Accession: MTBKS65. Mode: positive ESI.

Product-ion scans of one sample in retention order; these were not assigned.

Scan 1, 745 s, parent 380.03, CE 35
249.14 1
311.92 100

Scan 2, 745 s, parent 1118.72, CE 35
416.33 61
662.26 24
845.52 100
1066.12 32
1092.05 75

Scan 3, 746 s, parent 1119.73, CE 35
1005.81 100

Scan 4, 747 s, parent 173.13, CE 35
110.20 1
114.99 1
117.26 3
127.15 2
130.21 3
131.24 3
132.04 26
145.14 4
149.93 1
152.44 1
153.19 1
155.08 17
156.09 100
163.89 1

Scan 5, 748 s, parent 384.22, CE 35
132.09 100
253.01 2

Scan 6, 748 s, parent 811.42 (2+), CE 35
666.12 14
680.16 47
680.95 13
722.67 11
736.70 100
737.54 19
788.17 19
789.10 7
793.58 10
1065.44 6
1066.57 6
1164.59 12
1165.56 11
1221.59 5

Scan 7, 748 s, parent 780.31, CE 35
255.09 43
284.82 62
306.97 21
309.09 27
325.00 100
326.89 34
342.91 24
364.25 22
365.01 93
457.04 74
458.88 45
516.32 28
628.17 56
631.12 33

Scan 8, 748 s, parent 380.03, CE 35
249.06 4
311.95 100

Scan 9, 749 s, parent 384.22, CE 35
132.10 100
253.13 2

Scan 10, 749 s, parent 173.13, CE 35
59.22 2
115.07 1
117.12 2
127.13 1
128.50 1
130.20 4
131.34 7
132.11 21
145.22 5
152.98 1
155.10 18
156.09 100

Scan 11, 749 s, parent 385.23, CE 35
132.18 100
133.21 56
253.20 3
270.09 2
339.35 2
384.97 1

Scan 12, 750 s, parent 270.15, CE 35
242.11 1
252.36 13
253.09 100

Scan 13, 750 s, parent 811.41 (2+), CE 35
666.48 8
679.84 18
680.51 38
722.94 9
728.08 6
736.68 100
737.46 25
787.86 6
788.56 15
794.04 6
1066.48 6
1164.59 13
1165.58 15
1222.58 7

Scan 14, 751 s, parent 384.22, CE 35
132.11 100
253.07 2

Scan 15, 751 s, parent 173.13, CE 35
59.14 2
95.10 1
110.12 1
117.11 2
127.15 3
130.25 5
131.36 7
132.15 27
138.04 1
145.15 5
155.22 22
156.09 100
161.50 1
173.19 1

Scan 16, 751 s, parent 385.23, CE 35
132.14 100
133.14 60
230.85 1
252.84 1
254.03 4
340.85 1

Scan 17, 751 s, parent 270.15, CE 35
252.91 100

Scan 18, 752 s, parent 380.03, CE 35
249.16 2
311.90 100

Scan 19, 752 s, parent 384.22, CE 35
132.10 100
253.06 3

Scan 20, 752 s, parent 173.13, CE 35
59.26 1
110.19 2
115.09 2
117.22 1
127.18 4
130.30 6
131.42 5
132.15 24
138.11 1
145.18 4
153.22 3
155.25 20
156.10 100
164.20 2

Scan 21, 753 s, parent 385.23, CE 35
132.10 100
133.20 69
231.16 1
244.99 1
253.41 2
254.19 3
270.27 2
316.95 2
353.40 2
366.99 3
369.14 3

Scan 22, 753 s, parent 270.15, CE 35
242.06 1
252.98 100

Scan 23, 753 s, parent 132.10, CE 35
86.13 100

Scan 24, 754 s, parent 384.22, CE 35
132.15 100
253.17 3

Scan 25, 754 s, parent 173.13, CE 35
59.20 1
117.24 2
127.09 1
130.42 3
131.19 3
132.12 26
145.12 4
150.03 1
155.09 15
156.14 100
164.13 1

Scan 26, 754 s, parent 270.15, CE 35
252.98 100

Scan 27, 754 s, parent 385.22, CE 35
132.20 100
133.21 61
191.01 2
202.29 1
230.76 3
252.04 3
253.44 4
254.13 5
270.20 3
284.65 1
338.91 2
340.86 1
367.10 9
368.99 2

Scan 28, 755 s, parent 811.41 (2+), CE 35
666.19 18
680.15 67
680.96 19
722.75 22
736.46 65
737.08 100
788.23 22
789.00 10
793.25 8
1065.67 8
1066.64 9
1164.50 11
1165.54 25
1222.51 8

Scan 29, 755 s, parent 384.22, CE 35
132.18 100
253.03 3

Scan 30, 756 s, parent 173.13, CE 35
59.22 1
95.07 1
117.17 2
127.14 2
130.21 2
132.03 32
141.19 1
145.15 3
150.04 2
152.38 1
153.17 1
155.01 14
156.07 100
163.96 2

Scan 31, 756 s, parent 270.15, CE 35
137.14 2
138.18 1
252.90 100

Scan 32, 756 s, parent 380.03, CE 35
249.16 2
311.93 100

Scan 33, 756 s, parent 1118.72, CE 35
663.02 23
703.35 39
835.26 100

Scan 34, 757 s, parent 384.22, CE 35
132.19 100
252.64 1
253.24 2

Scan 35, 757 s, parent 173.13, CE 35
59.12 2
110.17 1
117.25 2
127.15 2
130.23 2
131.22 4
132.04 30
145.23 4
153.13 2
155.26 19
156.11 100

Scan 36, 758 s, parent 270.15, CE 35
136.99 1
138.10 2
252.97 100

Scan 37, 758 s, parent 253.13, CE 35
85.17 10
90.95 11
97.17 3
127.09 10
136.10 5
137.25 3
145.08 32
157.15 4
162.96 100
169.14 7
198.97 24
208.10 3
217.14 16
235.01 9

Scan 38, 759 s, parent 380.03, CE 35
311.96 100

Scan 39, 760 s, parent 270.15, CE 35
252.43 15
253.09 100

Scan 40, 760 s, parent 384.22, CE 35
132.11 100
253.06 4
367.25 2

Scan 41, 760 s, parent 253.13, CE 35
91.05 13
127.04 18
145.11 39
151.17 6
162.93 100
169.05 15
197.15 7
198.51 14
199.18 13
208.17 9
211.97 9
217.04 27
225.16 8
234.99 21

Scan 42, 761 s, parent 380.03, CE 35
311.96 100

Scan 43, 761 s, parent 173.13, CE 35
110.22 1
117.16 2
127.11 2
130.44 3
131.31 5
132.17 27
138.23 1
145.11 3
150.09 2
152.14 2
153.12 2
155.07 18
156.12 100
161.85 2

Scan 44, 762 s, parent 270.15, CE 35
252.93 100

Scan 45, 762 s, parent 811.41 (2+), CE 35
666.13 13
680.16 42
681.00 11
722.83 12
736.69 100
737.50 24
788.23 17
788.86 9
793.26 6
794.03 8
1164.59 11
1165.62 15
1166.67 6
1222.63 7

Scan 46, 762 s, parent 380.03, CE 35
311.98 100

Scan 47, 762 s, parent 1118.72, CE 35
779.75 100

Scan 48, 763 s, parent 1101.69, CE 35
339.31 6
485.23 19
486.29 6
504.36 5
607.28 11
632.24 4
647.26 34
665.26 100
891.42 8
892.32 10
970.06 3
988.34 4
1043.51 18
1083.60 28

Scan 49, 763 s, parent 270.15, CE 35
252.89 100

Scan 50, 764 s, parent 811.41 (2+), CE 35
666.43 16
679.75 15
680.47 43
722.72 13
736.70 100
737.44 23
788.32 18
793.27 8
794.00 6
1065.51 7
1066.55 8
1164.52 11
1165.54 15
1222.58 6

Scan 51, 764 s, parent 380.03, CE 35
311.90 100

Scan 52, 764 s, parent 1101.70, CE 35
339.19 7
391.28 4
485.30 18
486.32 7
514.29 5
607.38 11
647.27 31
665.27 100
891.32 8
892.45 9
970.44 6
988.50 6
1043.49 20
1083.51 33

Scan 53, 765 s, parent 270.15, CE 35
252.97 100

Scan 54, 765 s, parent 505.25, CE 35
145.21 3
163.01 6
199.04 5
217.00 4
251.91 1
252.95 100
304.60 1
324.66 2
342.38 1
345.71 1
413.78 2
414.85 19
487.40 1
488.92 2

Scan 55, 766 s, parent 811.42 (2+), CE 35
666.27 13
680.24 40
680.96 12
723.01 11
728.06 4
736.38 17
737.03 100
788.42 17
793.98 7
1066.52 5
1164.61 8
1165.59 13
1166.54 6
1222.55 8

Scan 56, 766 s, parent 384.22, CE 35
132.13 100
252.95 4
366.21 2
367.28 1

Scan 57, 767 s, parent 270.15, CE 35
252.93 100

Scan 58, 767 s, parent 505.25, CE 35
145.15 2
157.01 2
163.09 8
169.24 1
199.08 4
217.03 5
253.01 100
319.16 1
414.29 10
414.96 16
487.21 2
488.27 2

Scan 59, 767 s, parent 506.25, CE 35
253.16 68
254.21 21
300.01 14
305.78 19
315.12 26
341.14 15
346.12 26
357.12 10
359.29 14
380.68 16
390.09 10
415.29 26
416.11 26
488.26 100

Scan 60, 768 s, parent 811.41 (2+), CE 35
666.18 9
680.08 44
681.02 9
722.73 13
728.09 8
736.61 100
737.49 23
788.10 16
793.30 7
1065.45 8
1066.43 6
1164.54 13
1165.63 13
1221.58 6
